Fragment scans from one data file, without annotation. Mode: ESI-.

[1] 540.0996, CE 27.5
59.013 5
61.987 21
125.023 5
169.013 6
243.029 6
255.030 14
271.025 31
299.019 10
300.027 100
301.031 9
315.051 69
316.054 7
477.104 77
478.107 10

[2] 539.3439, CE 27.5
57.033 5
59.013 12
71.013 14
73.028 5
85.028 8
89.023 4
101.023 13
113.023 5
123.008 4
125.023 36
126.027 9
127.028 5
169.013 47
170.017 16
171.018 14
187.133 5
377.291 17
539.344 100

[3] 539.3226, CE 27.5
59.012 100
479.301 4

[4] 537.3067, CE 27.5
59.012 100

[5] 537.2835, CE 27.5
59.012 100
61.987 22
71.013 16
73.028 10
75.007 12
78.958 12
79.956 12
96.959 23
101.023 19
112.936 12
113.024 7
123.007 16
125.023 22
166.998 11
169.013 33
299.992 7
300.999 37
302.002 8

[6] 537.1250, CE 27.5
125.023 57
169.013 100

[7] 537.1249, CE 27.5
123.008 4
124.016 4
125.023 75
149.024 6
168.005 8
169.013 100
211.024 7
223.061 5
331.067 36
537.125 34

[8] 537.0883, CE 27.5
60.992 15
88.987 100
271.025 5
300.027 20
315.051 20
447.093 18

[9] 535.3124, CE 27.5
59.012 100
71.013 39
73.028 12
83.012 6
85.028 20
87.008 5
89.023 16
99.008 5
101.023 31
113.023 17
119.034 5
161.044 13
227.164 8
389.217 9
439.271 12
457.281 41
475.291 50
476.294 6

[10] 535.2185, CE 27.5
59.012 100
71.013 9
89.023 6
101.023 6
113.023 4
299.129 7
373.258 5

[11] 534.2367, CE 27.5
78.958 10
279.233 100
280.236 11
476.278 31
534.236 15

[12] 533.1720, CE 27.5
85.028 10
87.007 5
191.055 100

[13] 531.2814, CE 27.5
59.012 51
61.987 7
71.013 10
85.028 5
89.023 4
96.959 6
101.023 5
111.080 11
123.008 5
125.023 5
161.044 4
171.102 4
197.118 39
211.134 5
291.196 10
300.999 9
309.207 100
310.210 11

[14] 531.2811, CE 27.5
55.018 5
59.013 55
71.013 79
73.028 31
83.013 11
85.028 31
89.023 57
99.008 24
101.023 61
113.023 24
119.034 7
125.023 9
131.034 11
149.045 31
161.045 17
191.055 9
399.238 47
531.280 100

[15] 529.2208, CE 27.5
59.013 100
61.987 26
71.012 86
85.028 27
89.023 77
96.959 19
101.023 57
113.023 37
125.023 23
149.045 23
151.076 21
161.045 18
169.014 25
246.988 17
321.146 26
401.255 45
493.243 27
529.221 30

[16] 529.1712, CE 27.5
107.013 7
121.028 5
123.008 5
125.023 77
140.011 4
166.063 18
168.006 5
169.013 100
170.017 4
181.086 4
183.029 5
347.077 14
529.171 59

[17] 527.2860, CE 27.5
59.012 22
71.013 37
72.992 13
75.008 41
78.957 9
85.028 38
87.007 19
89.023 16
95.013 10
96.959 21
99.007 14
113.023 49
152.995 11
249.061 13
267.072 11
277.217 100
509.275 7
527.283 92

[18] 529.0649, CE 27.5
96.959 100

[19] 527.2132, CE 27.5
59.013 29
71.012 6
73.028 6
83.013 6
123.008 15
124.016 100
125.024 14
139.039 58
139.112 18
181.122 4
183.102 37
225.113 13
243.124 6
509.202 7
527.213 91

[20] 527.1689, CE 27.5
59.012 14
95.012 10
96.959 12
107.013 18
111.008 10
123.008 36
125.023 81
139.003 13
166.998 26
169.013 100
182.974 15
214.997 11
217.013 12
247.025 10
270.988 10
300.999 34
359.149 10
491.190 12

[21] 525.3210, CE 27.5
59.012 4
79.956 6
95.951 21
96.959 37
202.986 1
217.002 2
525.326 100

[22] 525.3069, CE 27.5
59.012 100
71.012 7
89.023 9
101.023 4
119.034 4

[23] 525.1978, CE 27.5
59.013 27
71.012 16
83.013 8
93.033 40
101.023 9
123.008 13
124.016 81
125.024 15
137.023 44
137.096 16
139.039 52
163.075 14
169.014 9
179.107 8
181.086 18
197.118 8
223.097 10
525.196 100

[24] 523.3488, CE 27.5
55.018 3
57.033 5
59.012 32
71.013 36
73.028 9
83.013 5
85.028 16
89.023 11
95.013 3
99.007 4
101.023 23
113.023 13
119.034 5
159.029 3
161.044 5
187.133 3
361.296 25
523.348 100

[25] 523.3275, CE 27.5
59.013 100

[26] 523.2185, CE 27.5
59.012 4
71.013 4
85.028 3
95.012 3
101.023 4
107.013 4
111.008 3
123.008 16
125.023 17
139.003 6
140.010 4
141.019 2
151.003 14
168.005 5
169.013 26
211.024 2
271.045 2
523.218 100

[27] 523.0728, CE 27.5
60.992 14
88.987 100
151.003 9
178.998 5
301.035 21
433.077 16

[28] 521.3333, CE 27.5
59.013 91
71.013 81
72.992 7
73.028 14
83.013 7
85.028 27
87.008 6
89.023 54
99.007 7
101.023 51
113.023 31
119.034 26
161.044 11
179.055 8
227.165 13
359.280 32
389.218 20
521.333 100

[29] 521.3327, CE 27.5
59.012 100
71.013 17
73.028 5
85.028 8
96.959 22
101.023 12
113.023 7
161.045 13
461.312 37
462.315 6
521.329 5

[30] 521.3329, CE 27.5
59.013 100
71.013 18
73.028 7
85.028 8
101.023 17
113.023 7
161.044 9
249.186 6
275.166 4
293.176 12
299.165 5
325.202 22
461.312 62
462.316 8

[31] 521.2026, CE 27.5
123.008 5
125.023 21
153.018 5
168.006 11
169.013 26
211.024 42
271.046 100
272.049 7
331.067 21
521.202 18

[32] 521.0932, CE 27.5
60.992 14
88.987 100
125.023 5
149.024 6
169.013 5
223.061 5
297.062 8

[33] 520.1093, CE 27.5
123.008 12
123.044 14
125.023 72
151.003 12
153.055 15
163.003 22
168.005 19
169.013 48
211.024 65
236.056 13
262.036 45
271.046 100
287.021 12
296.053 22
316.022 13
331.073 12
388.068 27
520.109 53

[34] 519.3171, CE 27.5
55.018 5
57.033 4
59.012 32
71.012 34
73.028 11
83.013 8
85.028 17
89.023 14
99.007 4
101.023 27
111.008 4
113.023 12
119.034 6
161.045 4
357.264 21
362.195 10
501.305 4
519.317 100

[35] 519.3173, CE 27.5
59.013 100
71.013 10
85.028 5
101.023 7
113.023 4
161.045 8
441.286 13
459.297 6
519.318 5

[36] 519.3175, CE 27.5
59.012 100
71.013 12
85.028 6
101.023 10
113.023 6
161.045 8
441.285 18
459.296 9

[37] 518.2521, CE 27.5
78.958 48
96.968 6
152.995 100
171.006 4
431.220 20

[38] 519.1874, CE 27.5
125.023 20
168.006 12
169.013 29
211.024 53
271.046 100
272.050 6
331.067 18
519.187 17

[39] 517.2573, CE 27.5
59.013 100
61.987 18
71.012 65
73.028 12
79.956 11
85.028 26
87.007 9
89.023 18
95.013 10
96.959 13
101.023 28
113.023 19
123.008 12
125.023 20
161.045 11
169.013 29
355.249 17
459.262 23

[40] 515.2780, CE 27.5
55.018 14
59.012 88
61.987 36
71.013 100
73.028 32
79.956 22
83.013 15
85.028 46
89.023 24
96.959 29
101.023 60
113.023 30
161.045 22
300.998 15
309.244 25
353.233 35
353.270 18
383.242 14

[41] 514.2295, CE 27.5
59.013 25
71.013 34
82.953 13
88.039 70
89.023 11
112.936 13
115.003 20
123.008 11
125.024 18
132.029 60
169.013 30
285.038 20
286.043 15
299.991 11
300.999 26
399.203 13
432.100 17
514.228 100

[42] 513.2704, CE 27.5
59.012 74
71.012 11
85.028 4
89.023 6
101.023 9
113.023 8
165.127 15
247.206 8
273.186 4
291.196 100
292.200 10
333.206 5
381.227 5
513.270 6

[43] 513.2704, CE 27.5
59.013 59
71.013 100
73.028 38
83.013 11
85.028 32
89.023 74
96.959 15
99.008 30
101.023 74
113.023 32
119.034 13
125.023 10
131.034 19
149.045 40
161.045 25
191.055 12
381.228 34
513.269 71

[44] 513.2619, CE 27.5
59.013 80
61.987 28
71.013 65
73.028 26
79.956 9
83.013 9
85.028 24
89.023 51
96.959 17
99.008 13
101.023 47
113.023 26
125.023 15
131.034 12
149.044 17
161.045 19
381.227 26
513.269 100

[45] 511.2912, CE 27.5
59.013 100
71.013 6
87.044 11
101.023 4
451.272 5

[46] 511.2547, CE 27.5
59.012 99
71.012 100
73.028 39
83.013 13
85.028 40
89.023 59
99.008 25
101.023 71
113.023 29
119.034 10
125.023 10
131.034 14
149.045 31
161.045 29
191.055 11
379.212 41
380.215 7
511.254 65

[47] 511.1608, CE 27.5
59.013 14
107.013 16
125.023 60
169.013 100
289.181 8
511.161 18

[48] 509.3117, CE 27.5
59.013 100

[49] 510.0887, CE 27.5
61.986 32
255.030 14
271.025 27
299.020 6
300.027 100
301.031 9
315.051 87
316.054 7
447.093 62
448.097 10

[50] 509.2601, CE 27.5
59.013 8
71.013 11
85.028 4
87.044 100
89.023 4
101.023 6
208.001 5
209.008 5
421.207 7
509.260 23

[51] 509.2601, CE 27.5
59.013 8
71.013 11
85.028 4
87.044 100
89.023 4
101.023 6
208.001 5
209.008 5
421.207 7
509.260 23

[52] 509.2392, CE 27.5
59.012 23
71.012 37
85.028 16
89.023 13
101.023 21
113.023 16
123.080 23
125.023 14
161.045 11
165.091 28
167.107 36
169.013 16
300.999 8
303.196 9
329.160 100
330.164 10
347.186 10
509.232 10

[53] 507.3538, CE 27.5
55.018 4
57.033 4
59.013 20
71.013 34
73.028 13
83.013 8
85.028 21
89.023 3
95.013 3
99.008 6
101.023 28
111.008 5
113.023 14
159.029 4
161.045 9
299.259 3
345.301 10
507.354 100

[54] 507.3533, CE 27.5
57.033 5
59.012 34
71.012 47
73.028 11
79.956 6
83.012 7
85.028 20
87.007 3
89.023 17
95.013 4
96.959 12
99.008 6
101.023 35
113.023 19
119.034 7
161.045 10
345.301 24
507.353 100

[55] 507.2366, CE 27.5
59.013 39
71.012 39
73.028 14
79.956 20
85.028 14
89.023 11
96.959 19
101.023 25
111.080 6
113.023 10
161.045 7
197.118 46
206.993 6
291.196 6
302.035 5
309.207 100
310.210 11
345.299 7

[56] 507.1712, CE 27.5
59.013 34
89.023 30
101.023 24
132.020 28
145.029 28
160.016 22
189.018 29
216.006 38
217.013 39
245.008 27
275.019 50
277.035 68
303.015 81
319.009 39
321.025 60
323.135 100
347.004 44
365.013 25

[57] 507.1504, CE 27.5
71.012 5
119.013 7
123.008 18
124.016 36
138.031 6
139.039 13
147.008 5
149.023 15
164.047 10
175.003 43
176.010 5
190.026 100
191.033 12
205.050 94
206.053 5
223.061 11
367.103 23
507.151 61

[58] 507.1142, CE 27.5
125.023 61
169.013 100

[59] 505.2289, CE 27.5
55.017 2
57.033 1
59.013 15
71.012 15
73.028 8
83.013 4
85.028 8
87.008 1
89.023 5
97.028 1
99.008 2
101.023 15
113.023 5
119.034 1
125.023 1
211.133 2
373.187 5
505.229 100

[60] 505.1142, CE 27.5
121.028 100
313.072 5
417.098 10
505.114 7

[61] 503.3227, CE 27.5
59.013 100
71.013 100
72.992 6
73.028 20
83.013 8
85.028 32
87.007 6
89.023 73
95.013 7
99.007 7
101.023 74
113.023 43
119.034 35
143.034 7
161.045 24
179.055 9
341.269 20
503.323 39

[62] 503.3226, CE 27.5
59.013 92
71.013 100
72.992 7
73.028 18
83.013 11
85.028 35
87.008 7
89.023 66
95.013 7
99.008 8
101.023 77
113.023 41
119.034 30
159.029 6
161.045 28
179.055 8
341.269 22
503.323 57

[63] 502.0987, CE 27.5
71.013 18
88.039 29
132.029 23
151.003 24
178.998 17
224.129 30
259.025 16
271.025 20
287.020 44
315.015 100
316.021 34
322.129 17
338.030 34
340.140 42
355.033 20
356.041 29
462.079 29
502.099 77

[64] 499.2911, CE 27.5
59.012 100
113.023 5
277.217 77
278.220 8

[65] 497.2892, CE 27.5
59.012 100
61.987 18
71.012 23
79.956 10
80.964 6
85.028 7
89.023 9
96.959 14
101.023 11
119.034 6
125.023 7
136.075 5
161.044 5
289.181 6
299.137 6
299.166 7
451.253 7
497.289 28

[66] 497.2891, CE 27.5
59.013 73
61.987 36
71.013 54
73.028 17
79.956 7
83.013 12
85.028 26
89.023 17
96.959 12
99.008 9
101.023 58
113.023 23
161.045 17
305.197 100
306.201 10
437.239 48
438.245 7
497.294 18

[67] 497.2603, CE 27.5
59.013 100
71.013 20
73.028 7
85.028 9
89.023 14
96.959 18
101.023 20
113.023 9
119.034 5
161.045 4
305.197 9
437.240 32
438.245 4

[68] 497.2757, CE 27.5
59.012 100
71.012 11
89.023 12
96.959 13
101.023 10
113.023 6
119.034 6
437.248 7

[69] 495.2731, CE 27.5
51.924 10
59.012 100
61.987 31
71.013 25
79.956 19
80.964 10
85.028 19
89.023 11
96.959 26
101.023 14
125.023 14
175.139 11
202.027 21
301.001 12
495.275 31

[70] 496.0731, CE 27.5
61.987 46
107.013 11
121.028 8
151.003 49
178.998 21
301.035 100
302.039 8
433.077 65
434.081 8

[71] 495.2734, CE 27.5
59.012 97
61.987 33
71.013 78
72.016 13
73.028 15
80.964 13
85.028 30
87.007 18
89.023 33
101.023 47
113.023 22
123.044 33
161.044 20
165.091 18
315.186 20
331.192 37
332.194 59
333.198 100

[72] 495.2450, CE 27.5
59.013 100
71.013 69
73.028 10
85.028 11
87.007 9
89.023 90
101.023 48
113.023 14
119.034 10
125.023 10
131.034 48
149.045 90
152.995 5
169.013 9
191.055 21
435.223 32
435.295 7
436.227 4

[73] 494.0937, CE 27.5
61.987 100
227.034 6
255.030 8
284.033 11
285.040 10
431.098 19

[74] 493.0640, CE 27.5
59.013 12
71.013 9
160.016 8
177.019 8
189.019 10
204.006 11
205.013 11
216.006 27
217.013 12
277.035 20
303.015 36
321.025 11
347.004 100
348.007 10
359.151 9
360.153 22
361.156 17
493.061 16
